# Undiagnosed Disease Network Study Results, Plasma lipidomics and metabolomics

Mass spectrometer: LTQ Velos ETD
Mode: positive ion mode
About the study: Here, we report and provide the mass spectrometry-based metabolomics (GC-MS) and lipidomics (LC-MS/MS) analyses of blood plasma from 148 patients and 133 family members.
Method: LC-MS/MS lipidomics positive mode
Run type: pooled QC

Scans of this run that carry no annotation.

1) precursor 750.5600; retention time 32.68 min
over 70% | 732.573
30 to 70% | 665.246; 690.533; 692.439; 733.583
10 to 30% | 620.482; 626.616; 636.281; 689.713; 691.356; 706.743; 714.179; 715.455; 731.777
up to 10% | 493.427; 504.334; 537.349; 561.443; 618.650; 619.720; 631.564; 647.714; 653.494; 673.838; 686.835; 704.825; 720.413; 723.677

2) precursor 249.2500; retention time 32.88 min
over 70% | 132.135
10 to 30% | 118.152; 231.158
up to 10% | 189.103; 207.208

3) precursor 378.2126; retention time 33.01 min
over 70% | 97.064; 97.105; 99.044; 131.071; 177.958; 360.111
30 to 70% | 130.868; 131.079; 141.977; 188.776; 277.266

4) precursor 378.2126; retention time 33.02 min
over 70% | 378.212
10 to 30% | 360.259; 361.133
up to 10% | 97.080; 99.109; 101.120; 111.060; 115.037; 123.132; 141.043; 156.967; 195.194; 196.195; 231.205; 262.089; 290.259; 293.149; 302.259; 318.057; 319.145; 320.156; 333.331; 334.325; 335.170; 342.426; 343.228; 359.383; 369.845

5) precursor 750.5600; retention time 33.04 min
over 70% | 732.684
30 to 70% | 665.251; 690.442; 733.611
10 to 30% | 283.258; 479.457; 507.475; 626.693; 636.425; 650.442; 687.164; 689.483; 691.201; 692.455; 706.249; 714.576; 715.411; 731.694
up to 10% | 389.230; 446.257; 493.498; 518.418; 521.398; 594.899; 604.452; 620.541; 662.582; 676.590

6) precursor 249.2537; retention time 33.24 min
over 70% | 132.130
10 to 30% | 118.150; 231.128
up to 10% | 207.137

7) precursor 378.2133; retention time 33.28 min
over 70% | 99.044
30 to 70% | 97.065; 113.060; 115.075; 115.104; 123.081; 160.091; 202.093; 257.005; 290.287; 318.210; 318.243; 360.253; 375.122

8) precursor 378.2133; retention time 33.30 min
over 70% | 360.221
30 to 70% | 318.210; 361.254
10 to 30% | 97.116; 99.052; 111.110; 113.134; 115.134; 123.163; 157.197; 248.246; 319.221; 320.184; 342.240
up to 10% | 101.077; 141.144; 142.161; 222.158; 235.181; 290.303; 293.122; 321.236; 332.318; 333.170; 334.118; 336.359; 343.380; 350.326

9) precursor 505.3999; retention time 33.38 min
over 70% | 487.329
30 to 70% | 445.241; 488.288
10 to 30% | 417.363; 447.202; 459.277; 469.249; 496.693
up to 10% | 165.134; 281.194; 283.132; 305.206; 347.233; 361.170; 373.166; 375.294; 387.239; 389.288; 391.317; 401.290; 420.176; 421.106; 423.271; 443.287; 446.283; 461.258; 463.248; 470.240

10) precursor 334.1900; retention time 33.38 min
over 70% | 215.128
10 to 30% | 97.064; 99.044; 101.059; 104.992; 169.089; 184.075; 184.962; 274.182; 316.188
up to 10% | 142.056; 230.108; 257.217; 285.849; 293.253; 316.231

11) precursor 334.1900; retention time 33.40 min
over 70% | 215.092; 316.156
30 to 70% | 317.251
10 to 30% | 99.097; 101.126; 109.093; 113.112; 149.131; 171.142; 271.122; 274.139; 292.187; 298.231; 299.090
up to 10% | 115.123; 137.117; 141.121; 151.128; 155.110; 178.150; 204.936; 243.147; 261.078; 275.050; 276.119; 277.137; 289.248; 290.132

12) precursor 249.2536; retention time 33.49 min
over 70% | 132.134
30 to 70% | 118.090
10 to 30% | 231.199
up to 10% | 189.195; 203.202
